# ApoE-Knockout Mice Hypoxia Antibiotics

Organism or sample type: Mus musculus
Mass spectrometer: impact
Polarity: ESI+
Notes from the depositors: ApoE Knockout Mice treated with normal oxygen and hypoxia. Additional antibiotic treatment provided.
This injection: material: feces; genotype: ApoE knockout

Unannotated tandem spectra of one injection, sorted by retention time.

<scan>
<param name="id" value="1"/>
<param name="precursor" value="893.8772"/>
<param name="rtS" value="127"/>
<MZ>319.2437 337.2524 338.2527 462.2665 463.2664 464.2690 480.2755 481.2783 498.2902 516.2957</MZ>
<intensity>106 376 83 999 271 112 338 141 264 91</intensity>
</scan>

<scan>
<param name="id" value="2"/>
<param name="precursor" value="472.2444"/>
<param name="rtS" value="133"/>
<MZ>86.0955 107.0846 110.0713 124.0744 168.0655 180.1029 181.1056 303.1692 347.1602 348.1635</MZ>
<intensity>40 31 52 47 112 999 96 112 182 29</intensity>
</scan>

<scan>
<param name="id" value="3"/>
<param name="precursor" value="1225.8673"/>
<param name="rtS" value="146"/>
<MZ>337.2534 355.2634 356.2657 357.2695 373.2738 374.2767 391.2840 392.2863 409.2953 817.5801</MZ>
<intensity>63 765 166 33 999 264 200 55 35 58</intensity>
</scan>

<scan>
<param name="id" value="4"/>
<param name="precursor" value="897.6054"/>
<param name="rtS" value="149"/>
<MZ>191.1441 193.1588 209.1553 355.2626 373.2729 407.2936 425.3037 443.3137 453.2993 489.3194</MZ>
<intensity>571 344 519 999 642 749 916 364 441 992</intensity>
</scan>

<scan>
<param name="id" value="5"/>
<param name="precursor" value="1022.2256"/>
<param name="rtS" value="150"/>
<MZ>337.2522 355.2634 356.2669 373.2737 374.2768 375.2784 391.2840 392.2861 393.2889 817.5796</MZ>
<intensity>99 748 204 999 270 56 625 187 42 60</intensity>
</scan>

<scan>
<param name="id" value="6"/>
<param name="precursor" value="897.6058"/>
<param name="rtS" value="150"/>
<MZ>191.1429 209.1541 355.2627 356.2675 373.2735 407.2934 425.3049 453.2989 471.3104 489.3192</MZ>
<intensity>318 350 999 348 820 585 964 691 467 835</intensity>
</scan>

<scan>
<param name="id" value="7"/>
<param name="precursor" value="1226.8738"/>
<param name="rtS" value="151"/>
<MZ>337.2507 355.2633 356.2671 357.2694 373.2741 374.2765 391.2842 392.2870 817.5777 818.5829</MZ>
<intensity>70 598 167 37 999 291 751 206 93 58</intensity>
</scan>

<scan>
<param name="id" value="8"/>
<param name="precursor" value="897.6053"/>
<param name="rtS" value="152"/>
<MZ>355.2632 356.2662 373.2744 391.2860 407.2937 425.3035 453.3003 469.2939 471.3091 489.3197</MZ>
<intensity>999 243 738 196 202 317 370 227 247 246</intensity>
</scan>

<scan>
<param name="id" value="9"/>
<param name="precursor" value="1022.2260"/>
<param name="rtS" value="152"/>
<MZ>159.1160 337.2533 355.2627 356.2645 373.2736 374.2768 375.2751 391.2836 392.2888 817.5718</MZ>
<intensity>45 118 679 193 999 257 48 579 211 44</intensity>
</scan>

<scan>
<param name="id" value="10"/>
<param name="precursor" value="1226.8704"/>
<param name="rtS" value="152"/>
<MZ>159.1229 187.1432 337.2515 355.2625 356.2662 371.2603 373.2728 374.2763 391.2845 392.2902</MZ>
<intensity>68 90 73 726 186 65 999 278 383 204</intensity>
</scan>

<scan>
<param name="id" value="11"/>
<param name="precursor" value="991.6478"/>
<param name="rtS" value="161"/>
<MZ>233.1525 407.2947 425.3051 439.3211 453.3011 457.3293 471.3096 472.3105 517.3148 518.3193</MZ>
<intensity>255 304 380 436 566 320 999 258 907 345</intensity>
</scan>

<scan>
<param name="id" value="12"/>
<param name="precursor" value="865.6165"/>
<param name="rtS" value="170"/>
<MZ>177.1646 217.1600 355.2600 357.2806 373.2754 409.3091 427.3211 437.3052 455.3146 473.3240</MZ>
<intensity>258 264 493 615 536 350 381 333 681 999</intensity>
</scan>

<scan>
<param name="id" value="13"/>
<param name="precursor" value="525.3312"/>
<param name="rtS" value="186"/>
<MZ>150.0920 166.0861 168.1035 217.1599 218.1602 235.1688 293.1862 400.2464 401.2508 523.3101</MZ>
<intensity>107 148 375 999 177 501 166 526 129 129</intensity>
</scan>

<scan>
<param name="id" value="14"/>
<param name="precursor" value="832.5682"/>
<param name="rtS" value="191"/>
<MZ>216.0628 268.2627 299.2587 300.2617 379.2242 422.2660 423.2686 437.1948 440.2761 441.2792</MZ>
<intensity>81 65 999 199 116 248 55 45 688 141</intensity>
</scan>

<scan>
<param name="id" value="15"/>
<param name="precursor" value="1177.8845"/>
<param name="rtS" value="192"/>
<MZ>339.2693 357.2402 357.2806 358.2831 359.2857 375.2899 376.2925 767.5795 785.5923 786.5935</MZ>
<intensity>71 32 999 346 32 231 44 27 167 77</intensity>
</scan>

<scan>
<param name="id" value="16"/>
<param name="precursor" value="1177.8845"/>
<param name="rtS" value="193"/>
<MZ>339.2694 357.2448 357.2805 358.2831 359.2853 375.2897 376.2931 785.5912 786.5932</MZ>
<intensity>49 34 999 236 28 160 33 107 49</intensity>
</scan>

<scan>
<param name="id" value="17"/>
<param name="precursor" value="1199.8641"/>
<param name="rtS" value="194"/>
<MZ>413.2661 414.2676 415.2822 416.2853 417.2865 433.2926 434.2954 807.5707 808.5748 809.5769</MZ>
<intensity>98 31 999 254 47 270 78 138 89 26</intensity>
</scan>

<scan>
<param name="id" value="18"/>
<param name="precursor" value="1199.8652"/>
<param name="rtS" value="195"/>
<MZ>413.2662 414.2692 415.2820 416.2844 417.2876 433.2925 434.2952 807.5718 808.5762</MZ>
<intensity>232 78 999 284 36 257 68 160 92</intensity>
</scan>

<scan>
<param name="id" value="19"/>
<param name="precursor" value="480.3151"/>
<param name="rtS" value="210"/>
<MZ>128.0530 148.1174 149.0960 162.1349 174.1424 175.1480 177.0912 192.1021 343.2153 480.3174</MZ>
<intensity>73 65 178 80 98 65 69 75 83 999</intensity>
</scan>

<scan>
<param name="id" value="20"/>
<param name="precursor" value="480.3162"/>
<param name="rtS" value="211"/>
<MZ>133.1006 137.0598 149.0971 151.0865 173.1374 183.1190 279.2192 411.3267 463.2670 480.3145</MZ>
<intensity>123 202 286 138 123 156 125 220 135 999</intensity>
</scan>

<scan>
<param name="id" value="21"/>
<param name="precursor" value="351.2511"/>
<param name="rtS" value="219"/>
<MZ>81.0675 107.0861 109.1045 134.1012 151.0327 179.1152 196.0842 201.1330 334.2581 351.2488</MZ>
<intensity>138 90 95 103 143 93 93 103 143 999</intensity>
</scan>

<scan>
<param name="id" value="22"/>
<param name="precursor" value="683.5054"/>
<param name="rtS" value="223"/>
<MZ>107.0882 173.1322 219.1682 244.1708 279.2261 337.2335 351.2512 355.2237 622.0287 683.5074</MZ>
<intensity>48 61 47 44 52 56 72 42 50 999</intensity>
</scan>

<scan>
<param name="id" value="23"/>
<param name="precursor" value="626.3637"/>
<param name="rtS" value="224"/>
<MZ>225.0129 286.0658 292.2986 310.3064 354.9459 534.3160 541.0121 542.0167 623.0329 624.0324</MZ>
<intensity>80 76 210 76 71 133 92 84 999 342</intensity>
</scan>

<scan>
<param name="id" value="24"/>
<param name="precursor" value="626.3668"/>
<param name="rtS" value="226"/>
<MZ>286.0706 292.3019 293.3068 478.0009 534.3137 541.0065 559.0226 622.0290 623.0312 624.0347</MZ>
<intensity>95 262 69 92 79 89 88 86 999 261</intensity>
</scan>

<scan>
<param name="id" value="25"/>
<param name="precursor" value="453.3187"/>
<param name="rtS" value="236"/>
<MZ>115.0366 121.0986 123.0413 131.0851 137.0605 145.1071 149.0992 185.1324 187.1528 453.3186</MZ>
<intensity>282 118 92 123 110 111 108 92 98 999</intensity>
</scan>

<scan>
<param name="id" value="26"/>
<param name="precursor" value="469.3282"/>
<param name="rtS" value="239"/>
<MZ>109.1006 145.0975 165.0971 177.1697 184.0769 261.1857 377.2405 391.2928 451.3111 469.3279</MZ>
<intensity>122 110 87 81 81 112 93 81 83 999</intensity>
</scan>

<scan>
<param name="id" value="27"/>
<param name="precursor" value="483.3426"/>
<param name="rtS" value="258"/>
<MZ>151.0770 215.1287 230.1555 247.1655 257.1658 341.3039 380.2087 463.2892 481.3689 483.3434</MZ>
<intensity>170 178 147 121 450 154 119 106 180 999</intensity>
</scan>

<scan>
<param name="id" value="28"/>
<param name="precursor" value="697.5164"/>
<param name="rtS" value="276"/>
<MZ>159.1203 190.1705 242.2525 275.0194 354.0762 396.8589 466.2902 582.4077 681.3770 697.5210</MZ>
<intensity>50 59 68 65 58 64 56 55 58 999</intensity>
</scan>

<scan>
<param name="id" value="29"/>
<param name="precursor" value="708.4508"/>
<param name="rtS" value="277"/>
<MZ>125.0009 126.0539 138.0558 144.0647 168.0683 184.0738 185.0753 186.0778 204.0875 441.3745</MZ>
<intensity>56 135 141 48 77 999 122 120 342 49</intensity>
</scan>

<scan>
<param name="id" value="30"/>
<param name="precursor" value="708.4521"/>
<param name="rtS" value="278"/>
<MZ>125.0006 126.0564 138.0546 144.0666 168.0658 184.0744 185.0775 186.0790 204.0884 706.5558</MZ>
<intensity>65 75 91 65 99 999 68 126 252 49</intensity>
</scan>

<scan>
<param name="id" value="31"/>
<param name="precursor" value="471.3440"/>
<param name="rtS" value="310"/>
<MZ>109.0673 135.1156 149.0982 151.0760 168.1328 321.2750 331.2542 433.2657 457.3791 471.3426</MZ>
<intensity>83 67 83 147 66 129 69 64 67 999</intensity>
</scan>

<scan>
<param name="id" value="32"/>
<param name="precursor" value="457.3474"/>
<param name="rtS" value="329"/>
<MZ>91.0560 121.1078 135.0813 165.0589 170.0723 184.0742 219.1763 244.1801 253.2654 457.3495</MZ>
<intensity>60 53 53 47 53 48 111 50 51 999</intensity>
</scan>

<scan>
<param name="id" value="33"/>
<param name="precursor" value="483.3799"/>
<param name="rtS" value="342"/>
<MZ>217.1417 220.1895 268.2552 321.2813 372.2254 421.2182 453.3786 454.3732 481.3668 483.3792</MZ>
<intensity>63 71 59 59 65 61 99 73 136 999</intensity>
</scan>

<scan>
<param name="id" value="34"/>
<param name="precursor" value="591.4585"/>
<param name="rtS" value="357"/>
<MZ>86.0992 184.9073 219.1712 252.2681 289.1684 293.2100 302.1216 321.2398 322.2142 591.4579</MZ>
<intensity>109 89 85 85 82 171 82 296 87 999</intensity>
</scan>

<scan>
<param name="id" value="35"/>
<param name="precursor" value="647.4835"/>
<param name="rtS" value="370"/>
<MZ>133.1011 248.1480 333.2383 334.2514 337.1749 337.2347 338.2392 533.3896 644.4735 647.4837</MZ>
<intensity>87 81 311 83 95 999 514 85 83 273</intensity>
</scan>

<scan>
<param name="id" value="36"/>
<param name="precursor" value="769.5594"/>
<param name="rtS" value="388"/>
<MZ>81.0694 124.9998 146.9825 184.0747 185.0763 186.0778 585.4768 597.4874 708.4634 722.4741</MZ>
<intensity>50 65 290 999 93 54 57 87 44 47</intensity>
</scan>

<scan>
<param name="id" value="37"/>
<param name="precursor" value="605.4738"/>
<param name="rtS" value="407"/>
<MZ>247.2079 256.1544 280.2602 307.1823 307.2244 308.2263 321.1874 321.2373 322.2412 605.4726</MZ>
<intensity>45 39 42 44 323 80 40 116 53 999</intensity>
</scan>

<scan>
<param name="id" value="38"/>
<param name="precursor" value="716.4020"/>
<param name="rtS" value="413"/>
<MZ>119.0854 125.0015 133.0702 184.0750 185.0835 199.0962 245.1770 272.1388 303.1827 577.5274</MZ>
<intensity>291 102 90 999 64 69 77 59 82 59</intensity>
</scan>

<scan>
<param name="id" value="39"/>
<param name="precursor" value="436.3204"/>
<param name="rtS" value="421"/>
<MZ>188.1074 217.1472 324.1941 336.1956 337.2004 351.2183 364.2273 365.2310 380.2601 436.3234</MZ>
<intensity>170 145 106 203 87 94 999 210 490 156</intensity>
</scan>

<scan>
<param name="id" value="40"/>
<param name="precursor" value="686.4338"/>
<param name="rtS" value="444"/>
<MZ>115.0739 123.1192 155.1078 239.2214 266.2845 313.2713 534.8398 605.8953 684.4425 686.4389</MZ>
<intensity>40 56 52 33 79 64 42 42 52 999</intensity>
</scan>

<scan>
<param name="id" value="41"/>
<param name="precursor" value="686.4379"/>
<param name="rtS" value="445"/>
<MZ>187.1563 219.1859 313.2825 496.2608 517.2106 553.3365 564.7811 648.6103 684.4457 686.4377</MZ>
<intensity>52 48 99 50 45 54 57 45 47 999</intensity>
</scan>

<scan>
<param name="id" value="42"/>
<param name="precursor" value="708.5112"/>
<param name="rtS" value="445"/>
<MZ>184.0740 185.0797 495.2653 496.2677 551.3245 552.3289 607.3882 608.3932 663.4500 664.4506</MZ>
<intensity>999 152 476 184 633 291 665 157 315 179</intensity>
</scan>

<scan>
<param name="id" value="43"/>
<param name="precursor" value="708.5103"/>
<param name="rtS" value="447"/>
<MZ>184.0740 439.2043 495.2645 496.2673 551.3275 552.3345 607.3900 608.3932 663.4509 664.4609</MZ>
<intensity>999 152 511 175 467 193 337 125 280 132</intensity>
</scan>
